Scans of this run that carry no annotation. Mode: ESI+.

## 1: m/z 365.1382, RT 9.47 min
Product m/z	90.9762	158.9602	161.0217	162.9965	181.0821	184.8663	184.8951	187.1905	209.1175	226.9483	242.2494	308.2402	363.1443	365.1399
norm. int.	692	235	115	59	56	59	50	70	73	426	78	98	106	1000

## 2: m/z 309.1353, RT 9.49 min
Product m/z	82.9445	90.9768	153.0559	184.8904	239.9827	249.1860	253.1413	290.1707	307.1603	309.1325
norm. int.	87	84	68	135	58	87	68	52	161	1000

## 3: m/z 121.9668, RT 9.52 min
Product m/z	120.9912	121.9458	121.9673	122.0671	122.1001
norm. int.	84	63	1000	112	69

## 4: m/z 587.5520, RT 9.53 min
Product m/z	184.8882	184.9825	216.9195	218.0884	226.9492	298.1060	326.9593	352.8825	416.9945	421.8857	485.3399	584.7446	585.5522	587.5462
norm. int.	41	40	65	49	55	40	42	51	44	42	44	75	47	1000

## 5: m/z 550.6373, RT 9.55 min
Product m/z	80.9472	82.9464	216.9227	226.9442	243.9427	296.3367	298.3525	446.1360	446.7097	448.3712	481.2233	492.1258	533.3505	548.6454
norm. int.	274	197	318	376	236	204	1000	223	197	204	204	217	191	229

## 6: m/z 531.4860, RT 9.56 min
Product m/z	81.0299	90.9764	158.9647	190.9005	196.8736	226.9522	352.7984	362.9319	463.2068	465.2503	465.9514	529.3385	529.3801	531.4847
norm. int.	28	213	131	28	29	1000	29	46	36	43	29	36	33	807

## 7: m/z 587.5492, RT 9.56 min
Product m/z	90.9773	216.9204	218.9065	226.9411	284.9076	285.1735	294.9303	352.9063	386.9879	528.1244	566.8997	584.7270	585.0310	587.5486
norm. int.	37	61	49	43	60	37	53	73	53	42	41	43	47	1000

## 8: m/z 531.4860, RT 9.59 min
Product m/z	90.9774	124.0941	158.9656	184.8945	200.9496	226.9500	294.9396	320.8756	324.9940	362.9238	489.3028	508.2366	529.3582	531.4868
norm. int.	114	19	61	30	28	418	41	19	20	70	16	16	21	1000

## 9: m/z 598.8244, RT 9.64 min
Product m/z	90.9774	158.9657	226.9064	226.9547	231.0532	248.1794	294.9385	303.8982	362.9262	415.3300	430.9220	530.8735	596.4318	596.5865
norm. int.	292	294	109	1000	99	114	129	91	396	109	218	96	94	94

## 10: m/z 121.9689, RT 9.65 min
Product m/z	121.9656	122.0700	122.0958
norm. int.	1000	131	176

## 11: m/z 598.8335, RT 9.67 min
Product m/z	90.9744	158.9625	191.0136	213.0137	218.9241	226.9518	227.0451	227.9586	294.9359	362.9254	430.9081	462.8765	558.9920	589.4069
norm. int.	271	264	94	64	81	1000	68	64	81	218	160	77	62	68

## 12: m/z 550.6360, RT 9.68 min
Product m/z	87.0413	118.9723	148.0109	158.9625	177.0515	216.9206	226.9566	298.3460	312.2359	322.1712	506.9203	538.8538	548.5258	550.6285
norm. int.	17	14	16	48	20	52	59	58	17	14	17	14	15	1000

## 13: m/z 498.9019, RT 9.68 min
Product m/z	90.9479	90.9764	91.9796	108.9814	146.9822	158.9647	217.9413	223.0622	226.9517	227.9560	264.2809	294.9366	345.1494	362.9079
norm. int.	75	301	127	56	59	583	59	61	1000	78	87	186	64	75

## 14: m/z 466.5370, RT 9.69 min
Product m/z	90.9756	132.0122	158.9659	167.0381	187.1768	226.9597	253.2380	298.9826	352.8027	380.9853	401.0071	464.2678	464.4242	466.5349
norm. int.	108	44	40	36	43	66	40	42	49	43	49	46	46	1000

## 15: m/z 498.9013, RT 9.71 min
Product m/z	90.9756	101.0697	147.0113	158.9631	162.9976	180.9196	226.8284	226.9524	280.9789	294.9349	326.8799	360.9908	362.9268	452.8580
norm. int.	396	65	88	708	80	62	60	1000	69	71	62	84	159	73

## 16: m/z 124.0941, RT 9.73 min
Product m/z	83.0582	84.0543
norm. int.	955	1000

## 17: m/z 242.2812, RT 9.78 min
Product m/z	85.0991	94.9500	107.9619	162.0650	174.0192	198.9948	201.1069	213.9845	226.9059
norm. int.	1000	371	474	330	371	289	278	371	433

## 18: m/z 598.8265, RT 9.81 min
Product m/z	90.9767	158.9645	159.9695	169.0003	200.9504	226.9508	227.9609	252.8868	283.2706	294.9403	362.9258	428.8272	430.9147	596.6037
norm. int.	217	336	55	57	78	1000	76	57	59	176	502	73	250	124

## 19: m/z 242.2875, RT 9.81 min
Product m/z	85.1064	107.9690	175.0364	175.9527	201.1390	216.1188	216.1491	226.0647	242.2836
norm. int.	160	90	80	42	54	45	68	50	1000

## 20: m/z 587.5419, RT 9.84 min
Product m/z	149.9688	158.9626	184.8952	200.9537	215.9732	216.9235	218.0371	226.9522	352.8954	563.0156	572.5396	585.4230	585.5703	587.5449
norm. int.	42	81	99	57	57	73	47	172	122	46	81	67	124	1000

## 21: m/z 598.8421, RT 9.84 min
Product m/z	90.9740	158.9626	182.9703	190.9001	226.9251	226.9520	280.8998	283.9948	294.9348	336.9254	362.9353	411.2076	414.9467	430.9144
norm. int.	121	263	69	97	117	1000	73	67	186	69	128	77	73	310

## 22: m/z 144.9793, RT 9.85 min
Product m/z	121.9108	121.9665	122.9706	123.9611	131.9626	132.9542	144.9831
norm. int.	16	1000	23	33	134	11	284

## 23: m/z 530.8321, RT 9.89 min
Product m/z	90.9763	158.9645	174.0267	196.8676	226.9521	227.9568	300.9013	330.1064	352.8089	360.9623	362.9249	362.9533	463.0275	529.2404
norm. int.	106	329	27	58	1000	32	36	30	36	27	79	42	36	29

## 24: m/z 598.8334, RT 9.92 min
Product m/z	90.9755	158.8074	158.9639	184.8882	226.8692	226.9524	259.8899	294.9381	362.9258	430.9206	555.1761	578.0023	595.5191	595.6420
norm. int.	170	57	301	87	57	1000	52	129	301	187	64	54	54	54

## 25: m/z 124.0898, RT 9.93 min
Product m/z	83.0611	84.0570	105.9536	124.0872
norm. int.	15	7	6	1000

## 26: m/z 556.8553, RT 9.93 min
Product m/z	90.9776	158.9612	216.9212	226.9544	256.1557	257.1188	295.1564	299.2588	302.8354	420.8813	421.8983	553.8470	554.3566	554.6176
norm. int.	886	1000	937	494	405	354	481	468	354	924	468	456	696	506

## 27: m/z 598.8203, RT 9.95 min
Product m/z	90.9763	158.9633	199.9937	226.9120	226.9498	294.9371	301.0288	311.2946	328.8996	331.1652	362.9299	430.9066	530.9510	596.2861
norm. int.	222	357	87	70	1000	200	74	70	81	72	541	85	85	83

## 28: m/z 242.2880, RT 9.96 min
Product m/z	90.9767	99.0828	107.9675	127.1457	133.0247	172.9846	242.2843
norm. int.	79	42	113	39	32	30	1000

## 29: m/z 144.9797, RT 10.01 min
Product m/z	103.9561	119.9729	121.9667	122.9696	123.9636	131.9413	131.9629	144.9823
norm. int.	18	15	1000	13	26	10	104	230

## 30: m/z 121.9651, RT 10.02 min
Product m/z	121.9505	121.9665	122.0811
norm. int.	184	1000	194

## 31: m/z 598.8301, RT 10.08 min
Product m/z	90.9745	104.0152	158.9656	200.9574	206.0938	222.9786	226.9520	294.9395	312.3179	362.9284	363.9346	430.9094	596.3574	596.6006
norm. int.	212	48	231	92	48	89	1000	113	56	287	56	114	53	51

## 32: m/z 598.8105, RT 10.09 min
Product m/z	90.9772	158.9643	176.9747	204.2077	226.9512	227.9520	294.9389	300.9576	362.9278	363.9410	430.9093	438.8632	554.9722	580.5688
norm. int.	103	304	98	87	1000	173	208	73	420	80	231	75	84	110

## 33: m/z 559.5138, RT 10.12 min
Product m/z	90.9761	158.9531	158.9655	200.9481	226.9507	287.8198	305.0899	352.8787	377.1611	420.8905	488.8968	494.0254	557.5182	559.5206
norm. int.	171	185	196	75	94	79	64	73	68	114	75	64	73	1000

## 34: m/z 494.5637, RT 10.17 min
Product m/z	90.9768	120.9873	158.9650	158.9977	198.9063	226.9544	263.8512	291.0838	306.3156	357.1501	359.2159	362.9287	492.3890	494.5679
norm. int.	175	63	806	67	54	669	84	54	63	76	58	78	60	1000

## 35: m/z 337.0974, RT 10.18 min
Product m/z	90.9775	133.9837	134.9992	140.0643	209.0823	235.1720	253.0786	268.9634	269.9525	270.9534	270.9767	279.1875	293.1906	335.2186
norm. int.	757	838	622	1000	730	649	487	595	487	595	540	703	622	676

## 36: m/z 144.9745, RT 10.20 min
Product m/z	86.0622	103.9563	121.9662	122.9684	123.9674	127.9767	131.9360	131.9602
norm. int.	16	34	1000	17	18	11	11	101

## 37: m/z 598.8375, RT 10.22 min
Product m/z	90.9730	123.0431	158.9659	226.9508	227.9584	228.9598	263.9560	294.9398	297.0109	309.7691	362.9267	394.8828	394.9370	430.9131
norm. int.	100	44	340	1000	73	46	47	260	52	74	634	84	47	108

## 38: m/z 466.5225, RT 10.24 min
Product m/z	90.9740	155.1071	158.9622	175.1145	176.9788	179.0478	193.0512	226.9548	227.9430	237.1084	294.9784	295.0488	408.2078	460.0359
norm. int.	482	241	302	293	345	353	250	1000	224	224	259	216	250	250

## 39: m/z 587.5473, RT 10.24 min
Product m/z	90.9738	102.0710	115.9593	174.9476	216.8564	216.9234	226.9547	418.9771	422.8841	448.9779	520.9816	554.3405	584.3942	587.5512
norm. int.	68	49	43	49	61	101	281	56	49	54	56	49	68	1000

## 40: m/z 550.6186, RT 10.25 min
Product m/z	90.9773	107.9681	224.0350	226.9532	231.0727	256.2636	283.1351	298.3501	299.3579	323.1441	352.8136	388.8239	530.3463	547.9422
norm. int.	400	250	233	858	242	275	233	1000	325	292	225	233	267	258

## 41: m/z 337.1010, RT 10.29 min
Product m/z	134.9979	180.9712	200.0340	202.9740	207.1427	268.9218	269.8592	270.9643	275.9946	312.9065	321.3251	335.2151	337.1039
norm. int.	41	62	56	64	47	45	45	39	72	45	35	35	1000

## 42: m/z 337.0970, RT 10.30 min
Product m/z	90.9798	132.9873	135.0050	137.0562	177.1617	184.9757	200.9592	201.0185	235.1293	262.9477	311.8912	320.0743	334.9486	335.2093
norm. int.	375	1000	500	236	305	278	361	292	389	320	347	222	305	222

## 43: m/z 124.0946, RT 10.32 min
Product m/z	83.0514	107.0628
norm. int.	596	1000

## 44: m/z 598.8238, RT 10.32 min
Product m/z	90.9762	158.9657	226.9529	235.9511	252.8614	296.9953	326.9453	336.9263	362.9221	430.8948	430.9225	460.8787	464.2292	516.9586
norm. int.	348	569	1000	74	65	61	61	65	304	172	113	76	61	61

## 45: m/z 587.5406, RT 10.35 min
Product m/z	216.9178	226.9474	233.0177	245.0108	291.2806	316.9739	337.0692	354.8951	405.8700	422.9685	451.2762	459.9626	496.3657	547.9742
norm. int.	1000	800	326	316	263	274	284	326	326	442	316	263	326	284

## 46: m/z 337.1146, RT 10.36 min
Product m/z	80.9473	90.9754	106.9690	132.9889	135.0050	168.1002	181.0999	199.0135	200.9627	252.8818	269.0011	271.0096	288.9787	296.3309
norm. int.	382	382	400	382	946	509	364	382	436	400	1000	491	382	436

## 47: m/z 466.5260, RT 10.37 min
Product m/z	90.9759	130.9674	140.9732	158.9648	163.0361	220.0038	226.9508	232.9817	295.1661	351.4040	365.1989	397.1993	405.0051	426.9852
norm. int.	212	240	260	481	327	231	1000	221	327	433	289	221	394	529

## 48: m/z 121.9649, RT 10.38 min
Product m/z	82.0632	121.9656
norm. int.	118	1000

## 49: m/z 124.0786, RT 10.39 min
Product m/z	76.0567	83.0583	107.0588	108.0808
norm. int.	1000	781	625	625

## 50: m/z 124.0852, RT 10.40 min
Product m/z	83.0582	84.0504	107.0578	108.0863	124.0875
norm. int.	25	20	10	11	1000

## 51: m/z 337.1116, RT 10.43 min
Product m/z	81.0704	90.9802	135.0023	158.9661	200.9796	229.0469	233.0977	237.1350	251.1457	254.9579	269.0702	272.9583	306.1283	335.2302
norm. int.	299	345	1000	218	402	322	241	264	264	207	287	230	276	218

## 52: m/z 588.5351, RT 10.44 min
Product m/z	90.9750	226.9493	264.2768	284.2262	303.1749	336.9469	354.8919	451.0033	451.1727	504.9465	530.1353	584.8951	586.9391	588.5418
norm. int.	104	228	75	65	54	52	54	58	56	62	54	60	73	1000

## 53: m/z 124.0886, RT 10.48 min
Product m/z	83.0598	84.0567	110.0758	114.9796	122.0965	124.0872
norm. int.	19	12	13	8	11	1000

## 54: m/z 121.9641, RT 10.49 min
Product m/z	82.0625	118.9694	121.9664
norm. int.	53	67	1000

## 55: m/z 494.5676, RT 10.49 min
Product m/z	80.0474	90.9754	158.9634	190.0238	204.9863	226.9491	289.9959	293.1418	357.0262	360.9499	400.9861	423.9694	451.0340	494.5608
norm. int.	61	249	319	70	46	287	57	72	50	46	55	46	55	1000

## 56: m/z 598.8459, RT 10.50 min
Product m/z	90.9770	158.9654	200.9560	226.9525	258.0148	294.9398	362.9261	363.9295	430.9095	430.9459	460.8856	528.9720	530.9733	596.5978
norm. int.	197	222	70	1000	63	236	523	87	233	67	79	110	103	117

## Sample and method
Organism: Homo sapiens
Acquired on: impact
Extract: ethanol-water (9:1)
Method: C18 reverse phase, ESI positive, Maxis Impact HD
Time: day 2
Material: feces
Clinical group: healthy
Dataset: Malawi Legume Study
MassIVE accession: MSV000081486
